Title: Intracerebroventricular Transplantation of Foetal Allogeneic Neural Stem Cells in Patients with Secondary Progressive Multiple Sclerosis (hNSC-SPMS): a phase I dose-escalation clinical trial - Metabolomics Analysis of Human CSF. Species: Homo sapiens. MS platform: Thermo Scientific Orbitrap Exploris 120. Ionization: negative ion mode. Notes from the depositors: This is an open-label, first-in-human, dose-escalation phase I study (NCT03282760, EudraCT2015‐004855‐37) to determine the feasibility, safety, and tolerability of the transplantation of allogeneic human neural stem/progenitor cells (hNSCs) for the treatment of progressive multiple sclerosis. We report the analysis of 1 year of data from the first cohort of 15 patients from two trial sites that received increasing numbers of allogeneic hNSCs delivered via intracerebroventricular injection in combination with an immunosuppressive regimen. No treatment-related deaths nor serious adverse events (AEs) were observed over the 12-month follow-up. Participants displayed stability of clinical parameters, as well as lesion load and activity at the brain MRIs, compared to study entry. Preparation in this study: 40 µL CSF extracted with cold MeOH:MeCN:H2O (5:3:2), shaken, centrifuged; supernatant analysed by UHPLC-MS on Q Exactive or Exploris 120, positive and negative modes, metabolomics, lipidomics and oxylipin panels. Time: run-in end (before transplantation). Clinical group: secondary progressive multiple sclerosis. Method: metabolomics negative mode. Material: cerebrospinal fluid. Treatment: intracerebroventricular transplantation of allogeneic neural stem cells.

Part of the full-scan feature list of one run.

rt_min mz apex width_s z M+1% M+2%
3.29 93.0184 4.2e5 2 - - -
3.29 877.1429 1.0e5 1 - - -
3.29 119.9329 9.5e4 2 - - -
3.29 119.9470 4.2e5 2 - - -
3.30 277.0514 5.5e5 2 - - -
3.30 92.9280 2.8e5 7 - - -
3.30 316.0573 2.5e5 2 - - -
3.30 617.4820 2.0e5 2 - - -
3.30 74.9900 1.7e5 1 - - -
3.30 285.0831 1.3e5 2 - - -
3.30 74.9908 1.3e6 2 - - -
3.30 933.1290 1.2e6 2 1 43 19
3.30 669.1208 9.8e5 3 1 54 38
3.30 795.1473 9.3e5 2 1 60 73
3.30 93.0013 5.8e5 2 - - -
3.30 534.4090 5.5e5 2 - - -
3.30 669.1753 5.4e5 2 1 55 55
3.30 957.1520 5.0e5 3 1 73 44
3.30 299.0988 4.7e5 2 - - -
3.30 897.1526 4.2e5 2 1 43 -
3.30 593.3734 3.5e5 2 1 37 -
3.30 652.1594 3.2e5 2 1 64 -
3.30 735.1443 2.4e5 2 1 49 -
3.30 94.9251 2.3e5 5 - - -
3.30 641.1077 1.7e5 3 - - -
3.30 247.0438 1.6e5 1 - - -
3.30 115.0037 1.5e5 5 - - -
3.30 118.0159 1.4e5 4 - - -
3.31 275.0544 1.2e6 2 - - -
3.31 387.0973 9.8e5 2 - - -
3.31 150.0092 8.3e5 2 - - -
3.31 579.0703 6.0e5 1 1 38 29
3.31 510.3650 5.9e5 5 - - -
3.31 118.9328 3.8e5 19 - - -
3.31 299.0265 3.8e5 2 - - -
3.31 467.2866 3.5e5 2 - - -
3.31 599.5437 3.2e5 1 - - -
3.31 419.1513 2.7e5 3 - - -
3.31 226.0616 2.3e5 2 - - -
3.31 317.0549 2.2e5 2 - - -
3.31 173.0251 2.2e5 2 - - -
3.31 359.0839 2.1e5 2 - - -
3.31 121.9440 1.9e5 1 - - -
3.31 822.1663 1.8e5 3 - - -
3.31 389.0940 1.7e5 2 - - -
3.31 301.0411 1.6e5 2 - - -
3.31 448.0642 1.5e5 3 - - -
3.31 261.9846 1.4e5 5 - - -
3.31 99.9258 2.5e5 5 - - -
3.31 685.1152 2.3e5 3 - - -
3.31 243.0533 2.1e5 2 - - -
3.31 823.1659 1.9e5 2 - - -
3.31 425.1851 1.0e5 4 - - -
3.32 134.8648 8.5e5 27 - - -
3.32 114.9493 2.0e5 3 - - -
3.32 686.1161 1.8e5 1 - - -
3.32 524.1119 1.2e5 4 - - -
3.32 581.1403 9.5e5 2 1 45 23
3.32 301.0058 7.1e5 1 - - -
3.32 519.1036 7.0e5 1 1 30 17
3.32 80.9168 5.6e5 10 - - -
3.32 463.0957 5.5e5 1 1 34 -
3.32 447.0645 5.2e5 3 - - -
3.32 126.9050 5.0e5 3 - - -
3.32 367.2617 4.5e5 3 - - -
3.32 269.2487 4.2e5 4 - - -
3.32 523.0621 3.9e5 2 - - -
3.32 527.0878 3.4e5 2 - - -
3.32 491.0905 3.2e5 1 1 40 -
3.32 524.0621 2.2e5 2 - - -
3.32 161.9136 2.1e5 5 - - -
3.32 135.8948 2.0e5 6 - - -
3.32 667.1413 1.7e5 1 - - -
3.32 228.9661 1.6e5 1 - - -
3.32 256.8464 1.3e5 1 - - -
3.32 132.9002 1.2e5 2 - - -
3.32 656.1390 1.2e5 1 - - -
3.33 449.0776 1.0e6 1 1 39 -
3.33 302.0053 1.8e5 1 - - -
3.33 159.9425 1.2e5 2 - - -
3.33 117.0199 6.5e4 3 - - -
3.33 216.8538 5.7e5 2 - - -
3.33 433.0663 3.9e5 3 - - -
3.33 658.0973 3.0e5 3 1 61 -
3.33 951.1246 1.7e5 1 - - -
3.33 293.1794 1.3e5 2 - - -
3.33 523.1349 9.6e4 2 - - -
3.34 595.1019 9.6e5 2 1 54 41
3.34 221.1214 3.6e5 2 - - -
3.34 366.2683 2.2e5 2 - - -
3.34 248.5816 1.1e5 1 - - -
3.34 194.9059 9.1e4 2 - - -
3.34 824.1452 3.4e5 2 1 78 66
3.34 536.3809 1.1e5 2 - - -
3.35 587.3394 6.3e5 2 1 32 33
3.35 443.2421 3.9e5 2 - - -
3.35 627.5572 2.9e5 2 - - -
3.35 679.5466 2.3e5 2 - - -
3.35 653.4590 1.7e5 6 - - -
3.35 93.0206 1.7e5 7 - - -
3.35 441.2628 1.5e5 2 - - -
3.35 198.9316 7.5e4 4 - - -
3.35 163.0397 7.0e4 1 - - -
3.35 465.3069 6.8e4 4 - - -
3.35 755.5272 6.8e4 4 - - -
3.35 477.2890 2.3e5 3 - - -
3.36 702.5971 1.2e5 4 - - -
3.36 473.3852 3.1e5 2 1 35 -
3.36 641.5729 2.3e5 2 1 47 -
3.36 873.6499 1.3e5 2 1 56 -
3.36 611.5258 7.7e4 3 - - -
3.36 507.3695 7.2e4 2 - - -
3.36 128.0353 7.2e4 2 - - -
3.36 283.2643 1.3e6 2 1 22 -
3.36 613.5414 3.8e5 3 1 46 -
3.36 683.5831 2.6e5 2 1 44 -
3.36 455.2315 1.9e5 2 - - -
3.36 729.5530 1.2e5 1 - - -
3.36 611.3836 1.1e5 4 - - -
3.36 831.6938 1.1e5 2 - - -
3.36 281.2486 9.5e4 5 - - -
3.36 561.3650 8.5e4 2 - - -
3.37 836.1872 6.3e5 5 1 57 22
3.37 420.2962 8.3e4 2 - - -
3.37 401.3102 4.0e5 2 - - -
3.37 533.3520 3.4e5 4 1 34 -
3.37 583.1018 1.8e5 3 - - -
3.37 253.2174 1.1e5 4 - - -
3.37 567.0883 9.9e4 3 - - -
3.38 821.1165 7.4e5 2 1 63 55
3.38 677.5497 5.1e5 2 1 37 -
3.38 136.8631 2.7e5 2 - - -
3.38 701.5941 2.3e5 4 - - -
3.38 617.4822 2.0e5 3 1 41 -
3.38 519.3910 1.6e5 1 - - -
3.38 901.1811 1.5e5 4 - - -
3.38 312.1722 1.3e5 21 - - -
3.38 654.4618 9.9e4 5 - - -
3.38 478.2927 9.6e4 3 - - -
3.38 441.2630 8.9e4 2 - - -
3.38 677.4489 6.5e4 2 - - -
3.38 822.1667 2.3e5 2 1 76 57
3.38 225.0620 1.6e5 2 - - -
3.38 731.0669 1.5e5 3 1 57 -
3.38 885.1124 1.2e5 1 - - -
3.38 884.1122 1.1e5 2 - - -
3.38 877.1060 8.9e4 1 - - -
3.38 655.4567 8.7e4 2 - - -
3.38 836.1320 8.3e4 5 - - -
3.38 241.0389 7.4e4 2 - - -
3.38 444.2453 6.9e4 2 - - -
3.39 795.1472 9.3e5 2 1 60 77
3.39 857.0927 4.7e5 2 1 67 81
3.39 815.1788 4.0e5 5 1 75 58
3.39 92.9280 2.3e5 2 - - -
3.39 512.3617 2.3e5 2 - - -
3.39 371.0658 2.0e5 3 - - -
3.39 569.3287 1.5e5 2 - - -
3.39 180.0336 1.3e5 4 - - -
3.39 172.9580 1.1e5 2 - - -
3.39 656.1602 9.9e4 1 - - -
3.39 680.5497 8.2e4 4 - - -
3.39 839.1847 6.9e4 4 - - -
3.39 508.1218 6.4e4 4 - - -
3.39 669.1206 1.7e5 2 - - -
3.39 611.1332 1.4e5 4 - - -
3.39 367.2435 1.1e5 15 - - -
3.39 614.3580 7.9e4 2 - - -
3.40 746.1684 5.6e5 3 1 53 46
3.40 729.1779 4.5e5 3 1 65 47
3.40 574.1086 1.8e5 4 - - -
3.40 161.0218 7.3e4 10 - - -
3.40 277.1844 7.1e4 12 - - -
3.40 613.1304 6.4e4 3 - - -
3.40 951.1249 3.7e5 4 - - -
3.40 952.1253 3.7e5 4 1 80 47
3.40 523.0795 2.4e5 3 - - -
3.40 669.2986 1.0e5 2 - - -
3.40 612.1335 9.4e4 3 - - -
3.41 155.0018 3.3e5 4 - - -
3.41 257.8465 7.2e4 2 - - -
3.41 654.0889 7.8e4 5 - - -
3.41 113.9890 6.9e4 5 - - -
3.41 803.1603 8.8e4 6 - - -
3.41 343.8857 6.4e4 10 - - -
3.42 78.9189 5.5e5 18 - - -
3.42 93.0206 1.5e5 4 - - -
3.42 135.0425 1.1e5 8 - - -
3.42 160.9374 9.5e4 3 - - -
3.42 158.9118 7.3e4 16 - - -
3.43 269.2486 3.1e5 2 1 18 -
3.43 653.0882 1.5e5 4 - - -
3.43 750.1326 8.1e4 6 - - -
3.44 861.0744 4.0e5 3 1 75 64
3.44 872.1089 1.2e5 2 1 86 83
3.44 611.0969 1.1e5 2 1 50 -
3.44 255.0877 9.0e4 2 - - -
3.44 825.1420 8.1e4 4 - - -
3.44 807.1039 7.6e4 3 - - -
3.44 147.0187 7.2e4 9 - - -
3.44 827.1414 7.2e4 3 - - -
3.45 123.9021 5.8e5 5 - - -
3.45 871.1097 1.5e5 3 - - -
3.45 737.1232 1.4e5 3 1 49 67
3.45 826.1434 7.0e4 4 - - -
3.45 803.1061 7.8e5 3 1 66 49
3.45 857.0928 2.6e5 2 1 67 100
3.45 821.1163 2.3e5 2 - - -
3.45 960.1499 7.9e4 2 - - -
3.45 835.1322 7.7e4 4 - - -
3.46 519.1036 6.2e5 2 1 45 30
3.46 579.1248 4.5e5 2 1 38 32
3.46 555.0804 1.9e5 2 1 36 53
3.46 403.0921 1.8e5 1 1 26 -
3.46 447.0641 1.8e5 3 1 32 27
3.46 475.1318 1.7e5 1 1 35 -
3.46 823.1150 1.2e5 3 - - -
3.46 511.1084 9.0e4 1 - - -
3.46 535.1528 8.6e4 2 - - -
3.46 596.1022 1.0e5 4 1 61 -
3.46 705.0972 9.2e4 2 - - -
3.47 201.9061 1.2e5 11 - - -
3.47 820.1904 7.8e4 2 1 82 -
3.47 241.0390 7.2e4 2 - - -
3.47 819.1919 7.0e4 1 - - -
3.47 795.1469 9.9e5 2 1 65 89
3.47 126.9050 5.2e5 7 - - -
3.47 149.0096 2.6e5 2 - - -
3.47 877.1058 1.1e5 2 1 77 64
3.47 794.1682 9.5e4 4 - - -
3.47 671.1186 7.8e4 4 - - -
3.48 822.1663 2.8e5 2 1 65 49
3.48 667.1414 1.4e5 5 - - -
3.48 371.0659 2.8e5 4 1 33 16
3.48 160.9374 1.0e5 3 - - -
3.48 392.3094 9.6e4 10 - - -
3.49 171.8320 6.4e4 2 - - -
3.49 367.2618 8.9e5 13 - - -
3.49 136.8632 2.9e5 8 - - -
3.49 793.1680 1.2e5 5 - - -
3.49 668.1416 7.9e4 6 - - -
3.49 295.2643 7.7e4 2 - - -
3.49 241.2173 6.9e4 8 - - -
3.49 393.2959 6.3e4 12 - - -
3.50 481.0979 9.4e4 2 - - -
3.50 647.1098 7.1e4 8 - - -
3.50 781.0944 8.8e4 2 - - -
3.50 783.0916 8.6e4 4 1 53 -
3.50 366.2686 4.8e5 16 - - -
3.50 299.0265 3.9e5 3 - - -
3.50 368.2656 2.1e5 9 - - -
3.50 501.0865 1.2e5 10 1 26 -
3.50 83.0251 1.2e5 1 - - -
3.50 935.1281 9.3e4 7 - - -
3.50 745.1177 9.2e4 1 1 56 65
3.51 505.0515 6.5e4 3 - - -
3.51 929.1328 1.0e6 7 1 83 93
3.51 499.0895 6.0e5 19 - - -
3.51 956.1514 3.6e5 3 1 60 65
3.51 441.2630 6.4e4 9 - - -
3.53 248.0800 2.9e5 15 - - -
3.53 934.1287 2.0e5 7 - - -
3.53 225.0077 1.0e5 2 - - -
3.53 824.1453 3.9e5 2 1 73 58
3.53 373.0452 3.3e5 2 1 23 18
3.53 879.0854 1.6e5 2 1 67 74
3.53 340.2032 8.7e4 15 - - -
3.53 300.0259 8.0e4 5 - - -
3.53 817.1571 6.8e4 11 1 46 -
3.53 449.2945 6.5e4 11 - - -
3.54 126.9050 4.4e5 4 - - -
3.54 149.0096 4.3e5 3 - - -
3.54 365.2464 3.5e5 17 - - -
3.54 761.1498 3.5e5 2 1 73 53
3.54 806.1596 8.9e4 3 - - -
3.54 161.9136 1.8e5 12 - - -
3.54 171.8316 7.3e4 5 - - -
3.55 80.9169 4.7e5 4 - - -
3.55 283.0315 1.3e5 2 - - -
3.55 803.1601 3.7e5 3 1 70 54
3.55 953.2334 8.2e4 5 - - -
3.55 497.0928 1.1e6 19 - - -
3.55 579.0701 1.1e5 3 - - -
3.55 759.1706 1.1e5 3 - - -
3.55 190.8847 6.4e4 15 - - -
3.56 968.2240 2.7e5 6 1 70 59
3.56 669.1206 3.1e5 3 1 59 -
3.57 823.1668 7.0e4 2 1 71 -
3.57 797.1453 3.0e5 3 1 69 27
3.57 951.2342 9.2e4 6 - - -
3.57 760.1713 8.7e4 2 1 56 -
3.57 74.9907 8.4e4 2 - - -
3.57 535.4133 6.3e4 7 - - -
3.58 857.0927 6.3e5 2 1 77 94
3.58 498.0926 3.9e5 17 - - -
3.58 821.1166 2.6e5 2 1 79 60
3.58 884.1120 1.1e5 2 1 66 53
3.58 731.0662 8.9e4 2 1 50 -
3.58 99.9257 2.0e5 12 - - -
3.58 939.0521 6.6e4 1 1 90 72
3.59 735.1441 3.8e5 2 1 68 79
3.59 371.0659 3.2e5 2 1 24 16
3.59 948.1998 8.8e4 5 1 62 -
3.59 952.2348 8.0e4 6 - - -
3.59 535.4025 7.0e4 4 - - -
3.59 160.8693 6.3e4 2 - - -
3.59 126.9050 4.2e5 1 - - -
3.59 169.8336 2.2e5 8 - - -
3.59 366.2224 1.2e5 9 - - -
3.59 678.5524 9.2e4 4 - - -
3.59 855.1137 7.7e4 8 - - -
3.60 341.1740 5.7e5 12 1 16 -
3.60 873.1070 1.2e5 2 1 51 -
3.60 316.0795 1.2e5 3 - - -
3.60 171.8319 9.4e4 5 - - -
3.60 202.9703 6.3e4 5 - - -
3.60 160.8679 1.7e5 7 - - -
3.60 159.9424 1.1e5 6 - - -
3.60 872.1095 9.6e4 4 - - -
3.61 474.3882 1.2e5 4 - - -
3.61 425.0710 9.0e4 5 - - -
3.61 117.9327 8.8e4 3 - - -
3.61 174.8871 2.0e5 16 - - -
3.61 112.9551 1.1e5 4 - - -
3.61 523.0621 8.7e4 2 - - -
3.62 748.1485 1.1e6 2 1 53 42
3.62 685.1518 7.3e5 2 1 60 40
3.62 803.0870 6.4e5 2 1 57 38
3.62 808.1331 3.5e5 3 1 43 -
3.62 667.1411 2.6e5 2 1 65 49
3.62 217.8540 2.2e5 12 - - -
3.62 94.9808 1.4e5 15 - - -
3.62 449.3404 1.3e5 2 - - -
3.62 153.8686 9.1e4 8 - - -
3.62 507.0487 8.0e4 2 - - -
3.62 345.8830 7.1e4 2 - - -
3.62 349.0552 6.6e4 3 - - -
3.62 295.2642 1.5e5 2 - - -
3.62 176.8842 6.6e4 11 - - -
3.63 78.9189 5.3e5 15 - - -
3.63 256.8463 2.4e5 15 - - -
3.63 861.0739 1.9e5 3 1 80 65
3.63 506.0519 1.3e5 2 - - -
3.63 216.8538 9.3e5 16 - - -
3.63 806.1348 6.7e5 3 1 66 -
3.63 158.8709 4.0e5 6 - - -
3.63 167.8367 2.2e5 14 - - -
3.63 225.7957 6.4e4 2 - - -
3.64 134.8649 8.1e5 19 - - -
3.64 134.8661 4.5e5 18 - - -
3.64 137.8919 9.8e4 11 - - -
3.64 810.1321 7.6e4 3 - - -
3.64 160.9433 6.8e4 9 - - -
3.64 118.9183 6.3e5 6 - - -
3.64 136.8632 4.3e5 9 - - -
3.64 162.8662 9.4e4 5 - - -
3.64 276.0578 7.9e4 2 - - -
3.64 125.8991 4.6e5 15 - - -
3.64 127.8973 3.1e5 9 - - -
3.64 221.8005 1.2e5 4 - - -
3.64 222.1249 8.9e4 11 - - -
3.65 125.9003 8.7e5 8 - - -
3.65 114.9362 6.2e5 8 - - -
3.65 160.9374 2.8e5 5 - - -
3.65 423.0740 1.9e5 14 - - -
3.65 375.2751 1.5e5 2 - - -
3.65 223.7983 1.2e5 6 - - -
3.65 112.0041 1.1e5 3 - - -
3.65 672.1186 7.3e5 2 - - -
3.65 731.0660 1.9e5 2 - - -
3.65 836.1331 9.6e4 2 - - -
3.66 115.0037 4.4e5 7 - - -
3.66 857.0925 3.6e5 2 1 82 -
3.66 443.2422 3.2e5 5 - - -
3.66 805.1045 3.0e5 1 - - -
3.66 824.1456 1.3e6 2 1 52 55
3.66 151.0064 9.4e5 1 - - -
3.66 879.0852 9.2e5 2 1 83 82
3.66 596.1747 7.6e5 3 1 43 -
3.66 821.1162 5.8e5 1 1 52 56
3.66 761.1493 5.8e5 2 1 65 45
3.66 92.0216 5.2e5 2 - - -
3.66 150.0129 4.4e5 4 - - -
3.66 521.0827 4.4e5 4 - - -
3.66 732.1167 4.4e5 1 1 62 -
3.66 859.0907 4.0e5 2 1 62 -
3.66 731.1207 3.9e5 2 - - -
3.66 804.1088 3.5e5 2 - - -
3.66 753.1024 3.4e5 2 1 42 -
3.66 677.5495 3.1e5 6 - - -
3.66 465.1098 3.0e5 4 - - -
3.66 581.0493 2.6e5 1 - - -
3.66 93.0013 2.4e5 4 - - -
3.66 94.9251 1.6e5 2 - - -
3.66 653.0886 1.5e5 2 - - -
3.66 226.0317 1.3e5 1 - - -
3.67 80.9169 7.2e5 6 - - -
3.67 464.1125 6.7e5 3 - - -
3.67 92.0254 2.2e5 2 - - -
3.67 445.2392 2.0e5 2 - - -
